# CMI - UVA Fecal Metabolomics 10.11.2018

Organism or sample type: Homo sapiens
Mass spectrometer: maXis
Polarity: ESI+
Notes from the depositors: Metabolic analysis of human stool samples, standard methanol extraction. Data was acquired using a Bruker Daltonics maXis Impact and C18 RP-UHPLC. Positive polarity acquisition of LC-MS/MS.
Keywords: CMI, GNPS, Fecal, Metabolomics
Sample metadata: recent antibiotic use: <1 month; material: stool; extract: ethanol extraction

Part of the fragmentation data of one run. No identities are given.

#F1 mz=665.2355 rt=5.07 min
337.1044	60%
338.1086	19%
351.1213	100%
352.1265	22%

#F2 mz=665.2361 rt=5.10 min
89.0588	9%
133.0868	14%
177.1100	5%
337.1052	73%
338.1053	11%
351.1188	100%
352.1251	17%

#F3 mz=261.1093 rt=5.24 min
98.9756	9%
109.1016	6%
158.0943	10%
179.1071	9%
189.1208	6%
195.1359	11%
219.0916	5%
243.2198	6%
259.2667	6%
261.1116	100%

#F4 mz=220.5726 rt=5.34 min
77.0374	30%
81.0317	10%
105.0333	100%
106.0351	12%
121.0984	9%
160.9877	7%
179.1124	8%
184.0064	9%
197.0135	12%
215.0203	13%

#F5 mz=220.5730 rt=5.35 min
77.0367	20%
100.9925	12%
105.0328	100%
106.0370	31%
133.1027	16%
146.0859	12%
150.9861	15%
196.9889	12%
197.0144	20%
215.0219	26%

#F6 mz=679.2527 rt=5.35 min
337.1053	100%
338.1090	17%
365.1365	52%
366.1390	11%

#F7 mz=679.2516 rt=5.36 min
184.0729	5%
337.1060	100%
338.1105	29%
365.1357	65%
366.1381	13%

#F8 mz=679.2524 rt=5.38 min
95.0869	5%
102.0664	5%
125.0944	6%
337.1052	100%
338.1114	20%
365.1369	55%
366.1423	10%
367.1430	7%
676.3978	8%
676.8994	11%

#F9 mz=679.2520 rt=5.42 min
319.1924	6%
337.1051	54%
337.2033	10%
338.1053	10%
365.1361	100%
366.1408	21%
676.4023	9%
677.4000	4%

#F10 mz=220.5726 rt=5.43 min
81.0328	7%
105.0325	100%
106.0403	8%
147.9829	8%
150.9630	8%
160.9930	15%
163.0774	8%
179.0012	24%
197.0111	21%
215.0238	22%

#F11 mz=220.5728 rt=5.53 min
77.0386	9%
105.0336	100%
116.9995	6%
132.9721	5%
150.9844	5%
160.9883	10%
163.0759	24%
179.0034	25%
197.0134	9%
215.0235	26%

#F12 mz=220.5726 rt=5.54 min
77.0391	13%
105.0337	100%
106.0333	13%
160.9912	16%
163.0777	37%
178.9998	19%
197.0104	36%
209.0613	8%
215.0219	18%
218.0700	8%

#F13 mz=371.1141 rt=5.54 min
77.0379	6%
105.0331	100%
106.0366	10%
163.0750	62%
164.0799	9%

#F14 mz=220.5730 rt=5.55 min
77.0380	10%
105.0331	100%
117.0000	5%
160.9918	7%
163.0769	24%
179.0030	15%
197.0130	13%
212.9872	4%
215.0206	18%

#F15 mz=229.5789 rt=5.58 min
77.0371	12%
105.0331	100%
117.0014	7%
141.9857	4%
160.9910	20%
163.0748	10%
171.0308	5%
179.0014	27%
197.0130	9%
215.0238	11%

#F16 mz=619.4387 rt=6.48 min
225.9287	2%
243.9405	2%
245.9331	5%
246.9170	3%
247.9317	2%
274.9349	2%
393.9731	4%
477.9976	3%
617.3833	3%
619.4395	100%

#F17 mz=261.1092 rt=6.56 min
93.0684	83%
105.0731	91%
107.0853	49%
109.1033	100%
119.0855	55%
145.0126	92%
147.1131	43%
168.9782	58%
189.1346	89%
243.2172	72%

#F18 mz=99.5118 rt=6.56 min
77.9982	15%
78.9946	10%
83.9968	11%
86.9988	13%
88.0046	51%
89.0008	16%
89.0164	15%
96.0110	23%
97.0106	100%
97.9548	8%

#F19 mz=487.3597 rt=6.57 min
94.0730	5%
115.0676	4%
121.1047	5%
155.0917	5%
177.1240	5%
376.3022	5%
484.4101	9%
485.1138	39%
485.3325	10%
487.3627	100%

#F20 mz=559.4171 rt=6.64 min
133.0926	4%
188.0475	4%
227.1270	4%
239.1693	4%
261.1437	4%
314.1982	4%
368.2542	4%
526.9418	4%
557.4036	5%
559.4209	100%

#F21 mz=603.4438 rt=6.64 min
101.0593	4%
103.0415	5%
173.1404	4%
279.0493	5%
285.2227	4%
310.1927	4%
409.3476	4%
499.9836	4%
601.3922	5%
603.4475	100%

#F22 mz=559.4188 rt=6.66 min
102.0666	4%
109.1034	3%
111.0414	3%
130.0859	4%
163.1118	4%
166.1223	4%
240.1576	3%
261.1084	6%
325.2057	4%
559.4158	100%

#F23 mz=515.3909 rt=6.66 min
81.0715	5%
89.0590	6%
125.1001	6%
149.1314	6%
199.1357	5%
199.8028	5%
247.0838	5%
513.3254	6%
513.3624	7%
515.3925	100%

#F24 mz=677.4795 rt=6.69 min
107.0835	5%
333.1958	5%
337.1038	20%
365.1375	22%
366.1361	8%
419.2776	6%
465.2846	5%
648.4103	4%
675.4511	5%
677.4825	100%

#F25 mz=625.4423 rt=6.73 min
95.0850	10%
145.1001	8%
157.0987	9%
245.9368	9%
419.3329	11%
437.3421	14%
445.3682	15%
540.0081	9%
622.0291	100%
623.0366	22%

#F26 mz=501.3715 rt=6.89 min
82.0702	2%
83.0879	3%
105.0713	2%
109.1010	3%
123.1163	3%
144.0924	3%
481.3469	3%
498.2721	3%
499.3712	4%
501.3725	100%

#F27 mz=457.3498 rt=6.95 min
110.1042	7%
119.0842	5%
123.0432	5%
133.1027	7%
161.1330	7%
173.1318	6%
208.1068	4%
227.0334	5%
299.2814	4%
457.3506	100%

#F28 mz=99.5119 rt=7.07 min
88.0052	68%
89.0015	22%
90.9482	10%
97.0097	100%
98.0039	29%

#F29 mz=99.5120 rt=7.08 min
78.9975	16%
88.0031	34%
88.9996	6%
97.0097	100%
97.9883	6%
98.0072	5%

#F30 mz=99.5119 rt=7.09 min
78.9994	12%
80.0601	4%
88.0046	46%
92.9478	4%
93.0011	7%
93.9963	5%
97.0087	100%
98.0079	15%

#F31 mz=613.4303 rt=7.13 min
133.1017	7%
159.1195	9%
161.0583	7%
269.1279	6%
295.1961	5%
319.1846	8%
391.3400	5%
572.2411	6%
610.4872	5%
613.4293	100%

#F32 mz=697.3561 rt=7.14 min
147.1151	12%
337.0234	40%
393.0879	41%
525.1781	14%
581.2399	24%
582.2463	11%
637.3078	100%
638.3112	29%
659.2890	40%
660.2883	17%

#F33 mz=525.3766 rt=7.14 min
81.0705	5%
85.0251	5%
123.1190	5%
199.0647	5%
207.9997	5%
288.1907	5%
522.2975	5%
522.3431	12%
523.3612	5%
525.3782	100%

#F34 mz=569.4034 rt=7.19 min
121.1062	5%
159.1165	5%
211.1030	5%
245.1040	9%
283.2613	5%
284.2640	6%
375.3137	5%
566.3295	7%
566.3853	6%
569.4061	100%

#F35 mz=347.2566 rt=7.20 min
83.0872	13%
152.0605	8%
208.1263	8%
230.1885	9%
235.0885	13%
235.9167	11%
239.2438	8%
255.1177	9%
345.2180	8%
347.2580	100%

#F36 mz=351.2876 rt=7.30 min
123.0404	10%
146.1026	11%
188.8267	9%
224.1678	15%
267.0011	13%
296.2861	9%
309.1635	11%
313.2907	11%
331.3020	9%
351.2888	100%

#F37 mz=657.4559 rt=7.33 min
83.0848	5%
121.1033	4%
125.0974	5%
128.9830	6%
133.1021	5%
147.0816	5%
311.3050	6%
467.3434	4%
655.3840	4%
657.4510	100%

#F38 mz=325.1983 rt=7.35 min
83.0882	8%
93.0702	13%
95.0846	14%
125.1036	7%
127.1136	9%
167.1441	7%
214.0444	7%
259.0609	7%
261.8998	7%
325.1986	100%

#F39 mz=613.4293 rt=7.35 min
123.1167	4%
133.0927	3%
161.0979	3%
169.1005	4%
188.1472	3%
198.1081	4%
311.2338	3%
425.3407	4%
610.3609	7%
613.4279	100%

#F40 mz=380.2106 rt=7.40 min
142.9997	39%
174.9895	56%
181.0493	37%
185.0127	100%
199.0210	38%
203.0262	52%
213.0393	53%
241.0700	46%
339.1830	72%
357.1968	94%

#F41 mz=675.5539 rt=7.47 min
287.0915	4%
337.1053	10%
349.2728	100%
350.2772	16%
365.1358	15%
673.4266	6%

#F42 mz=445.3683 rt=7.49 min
81.0711	62%
93.0691	49%
95.0859	50%
133.1022	56%
135.1174	45%
159.1158	47%
343.3423	60%
427.3653	69%
428.3636	45%
445.3707	100%

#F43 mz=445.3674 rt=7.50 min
95.0850	47%
107.0854	48%
119.0857	40%
121.1014	44%
135.1147	48%
145.0986	51%
149.1337	45%
159.1147	43%
427.3551	47%
445.3690	100%

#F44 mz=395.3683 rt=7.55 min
119.0866	82%
128.0593	74%
131.0841	96%
147.1178	100%
151.1419	73%
159.1176	91%
162.1365	84%
173.1330	98%
241.1996	75%
311.2735	73%

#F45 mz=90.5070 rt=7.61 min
78.0010	19%
88.0038	100%

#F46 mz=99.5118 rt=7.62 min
78.9989	22%
83.9336	5%
88.0028	50%
89.0028	24%
92.0050	10%
93.0016	11%
97.0087	100%
98.0053	38%

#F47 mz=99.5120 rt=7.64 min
78.9985	31%
83.9966	12%
85.0223	9%
88.0046	53%
89.0010	7%
93.9967	9%
97.0097	100%
97.9518	9%
98.0076	18%

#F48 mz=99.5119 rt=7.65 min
78.9989	9%
88.0048	34%
97.0091	100%
98.0016	12%

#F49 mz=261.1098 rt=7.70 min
85.1031	13%
109.0991	11%
115.9631	18%
117.0416	12%
158.0236	11%
192.8732	14%
197.1536	12%
219.8810	12%
241.8693	11%
261.1074	100%

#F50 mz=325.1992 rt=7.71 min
98.0591	8%
133.1008	8%
139.9919	10%
194.8692	11%
202.8681	8%
232.8642	10%
243.8837	13%
261.1894	8%
323.1983	11%
325.1973	100%

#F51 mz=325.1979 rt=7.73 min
109.0040	12%
109.0990	12%
116.9721	23%
193.0506	12%
228.8912	19%
243.8891	36%
251.9162	29%
261.8934	23%
279.8944	13%
325.1988	100%

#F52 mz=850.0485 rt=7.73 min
212.9193	6%
227.9307	11%
228.9082	9%
505.3497	9%
675.9783	8%
808.0010	100%
809.0017	15%
846.5253	5%
847.5587	6%
850.0443	13%

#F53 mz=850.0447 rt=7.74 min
167.9384	6%
175.9884	6%
227.9190	5%
245.9384	5%
248.9176	8%
319.9326	9%
505.3464	6%
675.9850	13%
807.9996	100%
809.0040	18%

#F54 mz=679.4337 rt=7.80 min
108.0862	15%
115.0743	11%
175.1293	12%
337.1079	35%
365.1394	73%
453.2143	9%
623.3337	11%
677.4429	25%
677.4962	14%
679.4393	100%

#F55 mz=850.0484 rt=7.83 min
212.9149	9%
227.9266	9%
228.9093	7%
243.9407	6%
245.9374	12%
299.9278	9%
505.3517	16%
506.3531	6%
808.0041	100%
809.0118	11%

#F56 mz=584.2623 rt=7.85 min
183.0900	8%
210.0869	5%
211.0861	9%
225.1015	6%
227.1175	10%
240.1283	5%
286.1284	12%
299.1400	100%
300.1443	13%
584.2670	16%

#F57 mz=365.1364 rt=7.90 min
97.0635	2%
109.0981	2%
163.1493	3%
167.1448	1%
181.1568	2%
221.1524	2%
347.1870	2%
363.1711	2%
363.3293	2%
365.1379	100%

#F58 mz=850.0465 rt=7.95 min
216.9529	9%
227.9247	17%
228.9071	10%
245.9389	14%
246.9172	11%
552.5344	10%
655.9648	10%
675.9816	20%
807.9996	100%
809.0013	17%

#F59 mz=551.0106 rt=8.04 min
95.0838	54%
115.9632	100%
117.9602	42%
142.0754	46%
227.1340	27%
247.9321	48%
471.9846	64%
480.9844	50%
549.3684	41%
549.4097	36%

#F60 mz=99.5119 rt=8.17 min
78.9979	22%
79.9963	11%
83.9964	21%
88.0038	100%
93.0064	12%
97.0100	69%
98.0078	20%
